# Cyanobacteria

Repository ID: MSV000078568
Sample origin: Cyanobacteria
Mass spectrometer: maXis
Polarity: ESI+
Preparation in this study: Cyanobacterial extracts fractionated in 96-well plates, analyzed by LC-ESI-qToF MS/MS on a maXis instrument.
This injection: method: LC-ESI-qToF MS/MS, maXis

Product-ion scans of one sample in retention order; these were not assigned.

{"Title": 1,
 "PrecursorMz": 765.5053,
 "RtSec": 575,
 "Mz": [109.068, 145.103, 149.127, 174.088, 195.100, 203.158, 226.949, 262.119, 288.926, 311.262, 376.234, 398.237, 409.230, 411.169, 415.219, 416.233, 430.919, 495.295, 499.158, 511.296, 512.301, 512.867, 549.681, 558.785, 588.524, 723.698, 731.014, 761.625, 762.421, 762.471, 762.546, 762.622, 763.440, 763.518, 763.584, 765.513],
 "i": [3.6, 4.4, 3.5, 3.7, 3.5, 3.9, 7.3, 3.8, 5.9, 6.6, 5.2, 4.2, 3.6, 3.7, 3.9, 4.4, 4.6, 7.7, 4.7, 14.2, 3.9, 3.9, 4.7, 4.0, 4.1, 3.5, 3.5, 4.6, 5.7, 4.8, 4.4, 3.7, 3.8, 8.3, 3.5, 100.0]}

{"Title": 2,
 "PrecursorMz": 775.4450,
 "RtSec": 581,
 "Mz": [163.046, 216.929, 221.191, 224.107, 226.953, 236.132, 243.278, 253.243, 301.210, 311.257, 312.261, 325.236, 352.227, 362.929, 366.239, 367.243, 368.202, 378.895, 401.256, 432.200, 433.198, 435.236, 466.350, 480.240, 493.270, 591.465, 592.410, 592.466, 594.473, 707.415, 759.421, 761.095, 772.570, 772.708, 773.487, 775.451],
 "i": [4.4, 6.3, 4.3, 4.2, 7.5, 5.3, 5.3, 4.6, 4.6, 8.5, 7.2, 5.8, 5.2, 4.3, 5.3, 6.6, 10.1, 4.9, 4.5, 15.5, 5.5, 4.5, 4.3, 4.2, 4.3, 10.0, 4.7, 6.3, 7.2, 4.6, 5.9, 4.4, 6.8, 4.3, 8.2, 100.0]}

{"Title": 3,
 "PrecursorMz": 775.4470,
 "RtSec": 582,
 "Mz": [93.069, 148.073, 175.953, 188.108, 192.110, 195.002, 226.950, 233.111, 234.088, 242.162, 255.937, 311.257, 312.203, 312.262, 366.243, 367.244, 368.203, 369.203, 380.316, 384.194, 400.232, 432.197, 439.384, 576.857, 591.456, 592.458, 593.466, 605.487, 613.503, 679.416, 709.591, 733.437, 752.849, 773.473, 773.594, 775.452],
 "i": [1.9, 2.0, 1.9, 2.5, 2.4, 2.0, 2.8, 2.1, 1.9, 1.9, 2.1, 5.6, 2.1, 3.8, 4.0, 2.7, 3.8, 2.0, 2.5, 2.1, 2.4, 6.3, 2.1, 1.9, 2.3, 6.2, 1.9, 2.5, 1.9, 2.3, 3.2, 2.1, 1.9, 2.3, 3.4, 100.0]}

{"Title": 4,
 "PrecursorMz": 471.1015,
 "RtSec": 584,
 "Mz": [116.057, 117.058, 118.049, 128.144, 169.169, 172.116, 173.108, 173.137, 174.119, 175.115, 197.095, 243.284, 267.984, 268.024, 288.034, 298.030, 320.227, 333.151, 358.207, 360.354, 466.540, 468.287, 468.432, 468.510, 468.550, 469.287, 469.444, 471.105],
 "i": [13.8, 5.4, 5.6, 4.6, 4.8, 28.7, 5.8, 6.9, 4.9, 6.1, 6.0, 6.6, 5.0, 4.9, 6.7, 6.0, 5.0, 6.2, 4.8, 4.6, 4.6, 6.5, 3.6, 4.2, 5.3, 4.8, 5.0, 100.0]}

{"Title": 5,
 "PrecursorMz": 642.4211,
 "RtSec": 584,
 "Mz": [144.074, 149.134, 169.060, 185.006, 219.171, 226.180, 238.933, 265.228, 304.164, 335.253, 335.284, 344.209, 362.150, 372.203, 402.341, 424.803, 439.094, 442.387, 472.111, 473.171, 478.724, 493.203, 550.781, 565.217, 572.315, 575.496, 584.221, 615.269, 626.226, 627.219, 631.439, 632.389, 637.289, 639.939, 640.464, 642.424],
 "i": [14.2, 16.1, 16.5, 13.2, 12.9, 12.3, 16.1, 17.4, 12.3, 30.0, 15.2, 13.2, 15.8, 13.5, 16.8, 15.8, 13.5, 14.8, 13.9, 14.2, 14.5, 14.2, 12.6, 14.5, 13.5, 13.2, 13.9, 13.9, 17.7, 14.5, 13.5, 17.1, 13.9, 12.6, 22.3, 100.0]}

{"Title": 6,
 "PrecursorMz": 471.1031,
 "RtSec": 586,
 "Mz": [116.054, 117.053, 118.052, 128.145, 172.117, 172.985, 173.125, 174.109, 188.029, 190.037, 264.872, 268.034, 286.032, 287.046, 288.031, 307.981, 341.133, 395.239, 444.861, 453.720, 467.546, 468.408, 468.540, 469.395, 471.107],
 "i": [18.4, 2.4, 5.8, 8.0, 41.7, 3.3, 10.3, 5.5, 3.0, 3.0, 3.2, 9.3, 3.4, 3.4, 4.4, 3.4, 3.7, 2.3, 3.0, 3.1, 3.6, 4.0, 9.7, 3.8, 100.0]}

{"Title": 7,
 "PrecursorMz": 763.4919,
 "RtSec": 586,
 "Mz": [163.054, 163.150, 166.059, 174.087, 182.075, 185.040, 186.080, 209.038, 216.159, 216.923, 226.954, 254.148, 272.200, 288.927, 291.196, 325.232, 342.174, 353.305, 354.237, 362.920, 399.218, 450.343, 457.846, 468.740, 487.861, 495.295, 495.390, 496.297, 509.279, 510.282, 583.368, 691.531, 704.461, 759.862, 760.443, 763.498],
 "i": [4.9, 6.4, 4.9, 6.4, 5.0, 6.4, 5.5, 5.9, 4.9, 5.6, 4.9, 5.5, 5.6, 6.4, 5.2, 6.0, 5.2, 5.2, 4.9, 4.9, 5.2, 6.5, 5.2, 4.9, 4.9, 15.4, 5.0, 9.0, 9.7, 11.7, 7.0, 5.2, 5.7, 7.0, 6.0, 100.0]}

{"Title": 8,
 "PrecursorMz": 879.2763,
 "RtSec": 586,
 "Mz": [116.056, 120.966, 121.102, 127.836, 128.140, 172.117, 173.119, 175.117, 226.951, 268.024, 286.032, 288.037, 289.218, 328.154, 334.323, 382.309, 392.234, 400.312, 414.225, 460.302, 471.106, 471.191, 471.286, 472.108, 473.105, 473.208, 474.109, 475.099, 475.343, 476.159, 492.232, 522.598, 523.609, 608.010, 706.327, 816.694],
 "i": [3.3, 3.4, 3.2, 3.7, 3.4, 18.6, 3.7, 3.7, 5.9, 4.3, 3.2, 5.7, 3.4, 3.4, 3.3, 3.4, 3.0, 3.4, 3.2, 3.0, 100.0, 3.6, 3.5, 20.3, 62.4, 3.6, 4.2, 8.9, 3.0, 3.2, 3.0, 8.9, 3.4, 3.0, 3.0, 3.1]}

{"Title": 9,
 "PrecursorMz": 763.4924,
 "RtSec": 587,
 "Mz": [122.054, 134.104, 153.068, 156.067, 163.071, 181.061, 187.143, 224.108, 226.954, 233.199, 237.228, 251.206, 252.199, 271.163, 301.180, 311.251, 313.087, 324.228, 325.227, 327.209, 336.236, 339.249, 342.236, 349.283, 376.223, 403.296, 430.912, 495.284, 496.294, 509.270, 523.615, 561.447, 580.501, 695.387, 706.802, 763.499],
 "i": [3.4, 4.4, 5.4, 4.2, 3.5, 4.0, 3.5, 4.2, 4.5, 4.0, 3.5, 4.4, 4.5, 4.0, 4.7, 4.1, 3.6, 4.8, 5.0, 3.7, 3.5, 3.8, 3.9, 4.0, 4.7, 4.9, 3.7, 7.6, 5.6, 18.2, 3.5, 5.4, 4.0, 4.1, 3.6, 100.0]}

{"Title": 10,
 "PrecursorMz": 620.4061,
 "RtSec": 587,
 "Mz": [123.083, 133.085, 164.922, 174.102, 176.093, 177.090, 193.164, 220.937, 226.954, 263.125, 297.319, 311.297, 340.356, 343.209, 355.796, 365.151, 369.245, 373.129, 374.180, 502.881, 508.453, 575.362, 584.878, 605.489, 611.419, 614.647, 617.455, 618.362, 618.440, 618.479, 620.412],
 "i": [10.6, 10.4, 8.8, 9.0, 9.3, 8.1, 9.3, 9.9, 9.9, 8.3, 9.5, 9.9, 9.0, 18.3, 8.3, 11.5, 8.3, 9.5, 8.6, 9.0, 9.3, 7.9, 8.8, 8.6, 8.8, 8.1, 11.7, 7.4, 7.2, 18.1, 100.0]}

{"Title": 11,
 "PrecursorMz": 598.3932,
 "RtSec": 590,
 "Mz": [133.085, 142.936, 158.961, 160.113, 186.128, 211.102, 216.928, 234.203, 252.278, 262.112, 296.139, 306.880, 326.903, 336.699, 336.929, 358.187, 360.209, 362.929, 376.222, 392.252, 400.171, 447.916, 453.341, 505.190, 523.789, 538.248, 552.220, 559.300, 562.368, 570.335, 576.918, 595.864, 596.319, 596.416, 596.840, 598.395],
 "i": [7.3, 6.9, 7.5, 6.4, 7.5, 6.9, 8.6, 6.6, 8.0, 6.6, 8.4, 10.2, 6.6, 8.4, 6.9, 6.4, 7.7, 13.9, 6.6, 6.9, 6.8, 6.8, 6.9, 6.8, 6.9, 10.6, 6.6, 8.4, 6.9, 9.7, 8.4, 9.7, 6.6, 16.5, 8.8, 100.0]}

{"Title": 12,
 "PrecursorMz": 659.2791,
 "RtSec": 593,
 "Mz": [179.055, 208.025, 219.094, 221.072, 232.082, 252.873, 253.874, 320.871, 341.250, 368.220, 370.224, 374.217, 390.130, 430.924, 439.398, 466.483, 483.184, 497.228, 498.204, 503.353, 527.206, 537.227, 548.275, 554.340, 583.260, 585.286, 588.260, 599.262, 600.270, 609.227, 627.272, 628.268, 642.270, 648.926, 656.635, 659.282],
 "i": [6.2, 6.0, 6.2, 8.3, 6.3, 10.6, 6.3, 6.3, 6.2, 6.2, 6.2, 7.8, 6.8, 6.8, 8.2, 6.6, 7.7, 6.2, 6.5, 6.8, 6.9, 9.7, 6.8, 7.2, 8.6, 6.3, 6.6, 21.1, 10.3, 6.2, 8.6, 8.6, 10.6, 10.0, 6.8, 100.0]}

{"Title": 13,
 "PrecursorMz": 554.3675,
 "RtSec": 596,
 "Mz": [144.074, 147.114, 154.067, 166.074, 179.069, 188.099, 249.105, 250.127, 282.896, 396.216, 401.196, 462.336, 471.095, 489.294, 492.756, 503.756, 536.308, 536.825, 551.491, 551.627, 551.896, 552.391, 552.452, 552.502, 554.370],
 "i": [10.7, 7.9, 8.3, 9.1, 7.1, 10.1, 8.1, 9.9, 8.5, 10.5, 8.3, 7.5, 9.7, 7.5, 7.9, 9.7, 8.5, 7.5, 17.8, 5.3, 16.4, 11.1, 5.5, 6.1, 100.0]}

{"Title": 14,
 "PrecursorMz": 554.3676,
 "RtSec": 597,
 "Mz": [111.995, 116.052, 138.037, 158.961, 166.089, 180.085, 209.832, 213.004, 227.088, 240.097, 243.163, 250.136, 254.147, 287.180, 307.840, 325.264, 337.199, 354.154, 370.803, 375.246, 385.189, 402.313, 407.342, 420.875, 510.974, 516.305, 543.386, 543.884, 549.324, 550.641, 551.499, 552.029, 552.405, 552.625, 552.841, 554.371],
 "i": [3.2, 2.7, 3.8, 2.6, 3.2, 3.0, 2.6, 2.5, 2.4, 4.2, 2.6, 5.2, 2.8, 2.7, 2.6, 2.6, 2.4, 2.7, 2.7, 2.8, 2.7, 2.7, 2.6, 3.6, 2.6, 2.5, 5.8, 2.4, 2.6, 2.8, 6.3, 2.6, 5.0, 3.0, 2.7, 100.0]}

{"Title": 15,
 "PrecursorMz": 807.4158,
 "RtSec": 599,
 "Mz": [159.085, 175.096, 184.108, 192.004, 219.174, 246.099, 251.197, 252.882, 253.054, 255.195, 258.132, 352.223, 366.238, 367.245, 368.201, 382.845, 398.210, 400.197, 400.229, 401.192, 431.195, 432.198, 433.208, 464.177, 465.210, 466.220, 467.232, 544.344, 590.358, 601.186, 614.434, 634.407, 739.566, 804.583, 805.514, 807.423],
 "i": [5.1, 6.0, 5.7, 4.4, 5.4, 4.5, 6.1, 7.2, 4.5, 5.1, 4.4, 4.4, 9.2, 6.7, 6.2, 5.6, 16.7, 5.4, 10.9, 4.5, 7.9, 14.1, 11.4, 7.9, 7.7, 4.7, 4.8, 4.8, 4.5, 4.8, 4.6, 4.9, 5.0, 5.6, 6.2, 100.0]}

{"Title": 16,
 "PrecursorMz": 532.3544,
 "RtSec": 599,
 "Mz": [168.106, 173.194, 188.105, 226.953, 268.864, 277.167, 329.246, 330.242, 358.282, 362.343, 395.234, 395.739, 465.218, 466.245, 468.334, 471.282, 496.314, 499.788, 521.374, 529.374, 529.886, 530.322, 530.379, 532.356],
 "i": [6.0, 5.7, 6.9, 4.2, 5.4, 5.5, 11.2, 6.0, 7.2, 5.5, 5.5, 6.9, 13.6, 4.8, 5.8, 5.1, 5.4, 5.2, 6.7, 10.2, 5.8, 4.5, 6.1, 100.0]}

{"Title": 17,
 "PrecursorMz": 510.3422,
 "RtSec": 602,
 "Mz": [155.104, 170.047, 177.114, 226.950, 243.250, 246.939, 253.142, 257.247, 262.000, 306.895, 308.888, 318.793, 321.189, 327.278, 336.267, 347.173, 371.148, 381.301, 386.699, 388.219, 392.229, 397.225, 444.222, 453.804, 468.356, 471.797, 474.856, 478.006, 499.339, 499.858, 500.342, 500.866, 507.864, 508.363, 508.582, 510.345],
 "i": [3.7, 2.3, 2.6, 5.6, 2.6, 2.3, 2.3, 2.8, 2.8, 2.3, 2.3, 2.3, 2.4, 3.0, 2.3, 2.6, 2.3, 2.5, 2.3, 2.3, 2.8, 2.4, 3.2, 2.4, 2.4, 3.6, 2.5, 2.4, 4.6, 2.7, 2.5, 2.6, 2.7, 3.2, 13.5, 100.0]}

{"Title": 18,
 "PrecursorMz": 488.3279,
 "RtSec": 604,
 "Mz": [107.967, 133.090, 200.071, 216.914, 226.947, 232.128, 235.127, 263.168, 282.890, 300.858, 318.804, 351.705, 353.256, 358.230, 373.880, 402.837, 413.298, 417.114, 422.313, 426.352, 437.741, 445.293, 452.322, 477.859, 479.378, 484.399, 485.286, 485.323, 486.119, 486.321, 486.349, 488.334],
 "i": [12.5, 9.8, 12.3, 10.6, 9.8, 11.2, 10.4, 15.3, 10.4, 10.1, 9.8, 11.2, 10.4, 10.4, 10.4, 10.9, 11.2, 10.4, 10.1, 9.8, 10.9, 10.6, 12.0, 18.5, 11.2, 13.4, 12.3, 10.1, 12.0, 6.8, 13.6, 100.0]}

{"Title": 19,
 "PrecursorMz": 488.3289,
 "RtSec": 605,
 "Mz": [181.085, 198.021, 263.132, 275.008, 381.799, 402.305, 421.279, 449.287, 458.715, 477.354, 477.845, 482.105, 482.477, 485.117, 485.261, 485.343, 486.288, 486.371, 486.458, 488.333],
 "i": [8.0, 8.6, 7.0, 11.4, 9.2, 10.2, 8.4, 9.4, 10.2, 8.4, 7.0, 7.0, 10.2, 8.6, 10.4, 10.2, 8.0, 14.9, 7.6, 100.0]}

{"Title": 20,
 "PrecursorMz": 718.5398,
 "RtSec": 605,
 "Mz": [111.079, 149.130, 170.045, 170.154, 184.138, 190.122, 221.228, 224.117, 226.256, 226.950, 237.176, 238.254, 240.903, 247.096, 256.264, 256.306, 268.266, 280.268, 282.137, 282.252, 298.269, 300.271, 360.255, 462.465, 506.500, 524.502, 525.513, 542.515, 543.516, 544.528, 584.810, 700.541, 702.538, 715.465, 716.794, 718.546],
 "i": [7.8, 8.7, 7.3, 7.3, 8.5, 7.7, 9.0, 8.2, 8.3, 12.2, 9.7, 40.9, 7.5, 7.3, 14.9, 9.0, 22.4, 7.3, 8.3, 9.5, 17.4, 7.3, 7.2, 7.8, 19.2, 46.1, 22.4, 100.0, 62.3, 19.7, 7.5, 21.5, 21.4, 7.3, 8.2, 94.3]}

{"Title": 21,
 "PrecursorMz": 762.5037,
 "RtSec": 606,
 "Mz": [107.961, 120.001, 145.055, 202.992, 226.949, 249.162, 251.136, 258.087, 273.140, 281.098, 299.165, 303.213, 344.959, 360.254, 361.255, 391.256, 396.323, 408.235, 440.384, 442.140, 453.270, 474.379, 477.256, 488.867, 492.292, 498.905, 536.281, 536.319, 537.282, 545.357, 647.503, 728.791, 746.551, 758.615, 759.581, 762.514],
 "i": [6.9, 6.1, 7.7, 5.9, 7.3, 5.9, 7.5, 7.0, 5.9, 6.1, 6.1, 6.9, 5.8, 6.4, 5.6, 5.9, 6.1, 7.2, 5.8, 7.2, 6.2, 8.1, 5.9, 6.2, 5.8, 6.7, 7.5, 7.2, 5.8, 6.7, 5.8, 6.2, 6.9, 10.2, 7.0, 100.0]}

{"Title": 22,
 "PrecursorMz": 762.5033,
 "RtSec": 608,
 "Mz": [100.038, 132.990, 166.068, 175.111, 178.994, 179.103, 184.073, 201.040, 204.059, 226.952, 269.150, 287.270, 329.240, 337.136, 342.184, 360.250, 370.338, 378.263, 414.730, 427.320, 430.903, 438.221, 447.233, 519.284, 519.393, 536.277, 557.728, 557.761, 569.470, 603.456, 759.414, 759.489, 759.622, 760.409, 760.460, 762.503],
 "i": [8.5, 6.8, 8.9, 7.8, 8.5, 7.4, 7.8, 6.8, 8.5, 16.9, 7.0, 7.2, 8.7, 7.2, 9.1, 11.7, 7.8, 8.5, 7.0, 7.8, 8.7, 7.0, 7.2, 11.5, 9.3, 11.3, 8.5, 8.0, 7.0, 7.0, 7.0, 9.1, 7.4, 10.9, 9.7, 100.0]}

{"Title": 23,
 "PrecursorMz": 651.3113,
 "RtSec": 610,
 "Mz": [138.092, 175.954, 208.101, 224.022, 224.115, 266.257, 269.130, 284.292, 296.186, 331.118, 344.192, 366.185, 400.233, 422.246, 460.210, 461.220, 476.239, 486.198, 488.226, 504.248, 505.259, 507.234, 514.314, 531.231, 549.286, 550.303, 559.265, 560.268, 560.316, 561.276, 578.290, 588.262, 622.285, 633.305, 634.309, 651.311],
 "i": [6.8, 6.0, 5.9, 7.7, 8.0, 6.5, 7.4, 6.9, 7.9, 9.1, 6.9, 6.9, 8.2, 6.5, 8.2, 7.6, 9.8, 9.2, 7.3, 6.2, 6.5, 9.7, 7.9, 12.4, 28.2, 9.5, 27.5, 22.5, 6.6, 12.1, 8.8, 13.6, 6.0, 18.7, 12.4, 100.0]}

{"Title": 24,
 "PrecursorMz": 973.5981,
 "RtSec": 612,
 "Mz": [135.111, 201.038, 226.951, 227.956, 257.067, 294.937, 320.865, 347.097, 352.909, 361.150, 362.926, 363.093, 412.195, 430.910, 463.141, 477.158, 505.206, 537.182, 540.369, 563.210, 566.888, 583.343, 659.365, 702.865, 703.847, 731.374, 732.447, 770.850, 801.453, 838.830, 851.028, 857.823, 884.197, 958.641, 970.684, 973.611],
 "i": [5.7, 5.0, 29.5, 4.8, 7.9, 8.1, 5.0, 10.9, 5.1, 5.0, 6.3, 9.4, 4.9, 7.0, 7.9, 10.9, 4.9, 5.6, 5.2, 4.9, 10.2, 5.1, 6.7, 7.6, 5.1, 7.9, 6.1, 13.4, 5.6, 5.7, 4.8, 5.3, 5.1, 4.9, 5.6, 100.0]}

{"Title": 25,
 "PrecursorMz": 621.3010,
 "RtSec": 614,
 "Mz": [138.091, 141.063, 196.113, 205.162, 263.122, 376.234, 410.244, 415.221, 419.252, 420.213, 435.245, 439.232, 447.223, 460.224, 461.238, 461.305, 473.239, 487.247, 533.252, 534.262, 535.866, 547.284, 554.326, 561.290, 562.285, 563.300, 572.672, 585.392, 589.274, 590.275, 593.280, 594.476, 606.307, 618.399, 619.425, 621.307],
 "i": [1.6, 1.7, 1.9, 1.6, 1.8, 1.8, 2.1, 2.0, 1.7, 1.9, 1.7, 2.0, 3.7, 3.7, 4.3, 1.8, 2.8, 2.7, 2.7, 2.4, 1.7, 1.9, 1.8, 24.0, 8.3, 1.8, 2.0, 1.8, 1.7, 1.9, 2.1, 1.8, 1.7, 2.0, 2.7, 100.0]}

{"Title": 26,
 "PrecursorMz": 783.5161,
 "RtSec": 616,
 "Mz": [158.964, 166.067, 168.042, 226.954, 242.922, 243.080, 247.992, 296.125, 301.204, 362.921, 363.254, 371.832, 390.309, 391.285, 393.297, 395.299, 401.148, 413.268, 420.206, 430.907, 441.334, 471.234, 497.307, 507.786, 569.333, 570.334, 578.799, 617.386, 712.487, 717.293, 765.515, 779.553, 781.344, 781.483, 781.539, 783.524],
 "i": [8.7, 8.2, 7.3, 12.7, 7.9, 7.9, 7.9, 11.7, 8.7, 7.7, 8.0, 8.2, 7.3, 7.9, 15.0, 9.4, 7.3, 15.7, 9.8, 12.4, 7.7, 9.2, 11.0, 8.9, 15.2, 8.6, 7.5, 7.9, 7.5, 8.2, 11.2, 7.3, 11.7, 11.7, 8.9, 100.0]}

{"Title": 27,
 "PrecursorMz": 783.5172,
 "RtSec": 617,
 "Mz": [157.096, 185.046, 226.956, 250.127, 252.877, 258.181, 296.261, 301.085, 360.253, 362.919, 385.449, 391.287, 392.219, 393.303, 423.317, 424.279, 428.278, 442.853, 446.711, 451.367, 456.153, 472.233, 497.309, 507.831, 509.272, 569.326, 570.353, 610.197, 611.375, 625.390, 667.456, 698.469, 709.454, 730.439, 764.385, 783.528],
 "i": [8.4, 8.6, 9.8, 8.6, 8.2, 8.6, 8.4, 9.0, 8.2, 11.5, 8.4, 8.8, 8.6, 13.1, 12.3, 8.6, 8.0, 9.0, 8.0, 14.5, 9.0, 8.8, 11.7, 8.0, 18.9, 16.8, 11.5, 10.7, 11.1, 11.5, 11.5, 8.4, 10.5, 8.0, 8.6, 100.0]}

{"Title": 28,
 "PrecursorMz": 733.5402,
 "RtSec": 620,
 "Mz": [140.048, 142.076, 166.069, 190.119, 226.947, 231.143, 236.086, 252.164, 252.876, 263.118, 270.996, 296.126, 296.157, 302.874, 319.212, 340.185, 363.929, 365.301, 368.805, 410.232, 462.922, 498.810, 498.925, 515.058, 520.529, 538.522, 556.537, 557.529, 581.772, 593.093, 594.815, 599.367, 600.996, 731.811, 731.970, 733.542],
 "i": [8.0, 14.0, 9.1, 8.0, 20.6, 10.1, 8.2, 7.6, 8.9, 7.8, 8.0, 10.7, 9.1, 8.5, 7.8, 9.5, 10.1, 8.0, 7.8, 7.8, 8.7, 10.9, 9.5, 8.0, 8.5, 12.0, 11.1, 14.0, 9.9, 7.8, 8.5, 7.8, 9.5, 7.8, 9.9, 100.0]}

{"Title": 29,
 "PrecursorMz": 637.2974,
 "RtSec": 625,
 "Mz": [158.962, 164.921, 166.071, 216.934, 226.954, 264.162, 278.125, 294.938, 342.346, 357.152, 362.924, 363.919, 364.927, 374.175, 377.226, 381.203, 407.221, 419.233, 430.912, 431.925, 473.247, 478.233, 490.954, 498.910, 520.251, 564.267, 568.279, 578.288, 579.289, 580.296, 585.743, 620.349, 634.439, 634.517, 635.397, 637.301],
 "i": [9.6, 6.7, 6.0, 6.7, 56.0, 12.6, 8.9, 7.5, 7.5, 6.0, 26.5, 8.2, 5.9, 6.2, 5.9, 6.2, 6.3, 6.0, 39.6, 6.4, 6.0, 5.9, 5.9, 6.6, 6.4, 7.7, 6.2, 38.8, 9.0, 9.2, 8.7, 6.6, 12.6, 7.0, 10.3, 100.0]}

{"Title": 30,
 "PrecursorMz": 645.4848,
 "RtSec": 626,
 "Mz": [133.048, 159.972, 165.134, 226.952, 306.892, 308.895, 354.880, 371.160, 384.291, 387.277, 391.204, 442.868, 444.871, 444.976, 642.496, 642.533, 642.921, 643.284, 643.425, 643.583, 645.486],
 "i": [7.5, 10.5, 9.3, 13.5, 7.5, 6.4, 8.4, 7.1, 8.4, 6.9, 6.4, 6.9, 6.4, 7.1, 7.5, 10.0, 6.9, 22.2, 5.6, 5.3, 100.0]}
